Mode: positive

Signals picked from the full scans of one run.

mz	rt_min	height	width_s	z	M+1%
554.555	17.64	1.1e2	11	-	-
547.492	17.64	1.0e2	12	-	-
658.631	17.64	6.9e1	9	-	-
413.277	17.64	5.5e1	10	-	-
760.214	17.64	5.4e1	7	-	-
483.380	17.65	7.9e1	4	-	-
380.331	17.65	6.9e1	9	-	-
765.570	17.65	6.5e1	6	-	-
229.143	17.65	4.9e1	17	-	-
500.402	17.65	4.6e1	5	-	-
597.517	17.66	1.1e2	5	-	-
702.554	17.66	1.0e2	6	-	-
450.399	17.66	7.3e1	4	-	-
502.420	17.66	6.9e1	7	-	-
511.490	17.66	6.9e1	6	-	-
679.460	17.66	5.5e1	4	-	-
761.579	17.66	5.2e1	7	-	-
626.568	17.66	1.2e2	3	-	-
492.442	17.66	1.0e2	20	-	-
467.425	17.66	9.4e1	7	-	-
712.630	17.66	7.7e1	3	-	-
689.544	17.66	7.5e1	11	-	-
781.183	17.66	7.1e1	4	-	-
368.301	17.66	6.0e1	9	-	-
745.589	17.66	5.7e1	6	-	-
577.386	17.66	5.1e1	3	-	-
774.235	17.66	5.0e1	10	-	-
760.598	17.66	4.6e1	5	-	-
525.501	17.67	1.0e2	4	-	-
544.473	17.67	9.7e1	15	-	-
687.586	17.67	9.3e1	9	-	-
516.429	17.67	9.1e1	3	-	-
408.355	17.67	8.7e1	25	-	-
488.404	17.67	8.4e1	4	-	-
638.648	17.67	8.3e1	5	-	-
530.452	17.67	8.2e1	6	-	-
439.397	17.67	8.0e1	4	-	-
512.511	17.67	6.6e1	5	-	-
709.496	17.67	5.9e1	5	-	-
359.240	17.67	5.6e1	13	-	-
426.382	17.67	4.5e1	5	-	-
624.208	17.67	3.3e1	4	-	-
424.368	17.68	1.1e2	6	-	-
421.352	17.68	9.8e1	14	-	-
555.456	17.68	8.5e1	3	-	-
583.481	17.68	8.5e1	8	-	-
437.377	17.68	8.1e1	4	-	-
635.625	17.68	8.0e1	3	-	-
721.575	17.68	7.9e1	6	-	-
661.510	17.68	7.1e1	5	-	-
747.573	17.68	6.8e1	4	-	-
732.591	17.68	6.6e1	7	-	-
697.571	17.68	6.5e1	6	-	-
457.346	17.68	5.8e1	12	-	-
773.248	17.68	4.5e1	3	-	-
493.440	17.69	1.2e2	30	-	-
640.559	17.69	1.2e2	9	-	-
577.544	17.69	1.2e2	3	-	-
464.415	17.69	1.0e2	14	-	-
567.562	17.69	9.6e1	4	-	-
411.358	17.69	9.3e1	6	-	-
685.585	17.69	8.1e1	6	-	-
417.314	17.69	7.7e1	11	-	-
457.356	17.69	6.7e1	4	-	-
565.437	17.69	4.6e1	7	-	-
775.230	17.69	3.5e1	4	-	-
648.641	17.70	1.2e2	6	-	-
515.424	17.70	1.1e2	47	-	-
613.537	17.70	9.7e1	6	-	-
647.604	17.70	8.7e1	5	-	-
702.683	17.70	5.2e1	3	-	-
755.637	17.70	4.5e1	6	-	-
331.209	17.70	3.2e1	5	-	-
684.591	17.71	1.2e2	6	-	-
641.553	17.71	1.1e2	9	-	-
541.438	17.71	8.9e1	17	-	-
439.391	17.71	8.7e1	9	-	-
661.623	17.71	7.4e1	9	-	-
483.456	17.71	7.0e1	8	-	-
514.430	17.71	6.4e1	4	-	-
705.672	17.71	4.4e1	4	-	-
694.718	17.71	4.2e1	6	-	-
599.516	17.71	1.1e2	7	-	-
674.648	17.71	9.8e1	7	-	-
422.363	17.71	7.8e1	10	-	-
700.219	17.71	6.4e1	9	-	-
663.658	17.71	4.6e1	4	-	-
612.187	17.71	4.2e1	3	-	-
551.520	17.72	1.2e2	9	-	-
478.425	17.72	1.1e2	10	-	-
659.537	17.72	9.7e1	4	-	-
476.406	17.72	8.7e1	11	-	-
714.579	17.72	6.2e1	5	-	-
525.416	17.72	5.8e1	11	-	-
419.332	17.73	1.2e2	7	-	-
501.407	17.73	1.1e2	13	-	-
579.563	17.73	1.0e2	4	-	-
658.618	17.73	9.8e1	5	-	-
450.393	17.73	9.0e1	5	-	-
669.568	17.73	8.6e1	6	-	-
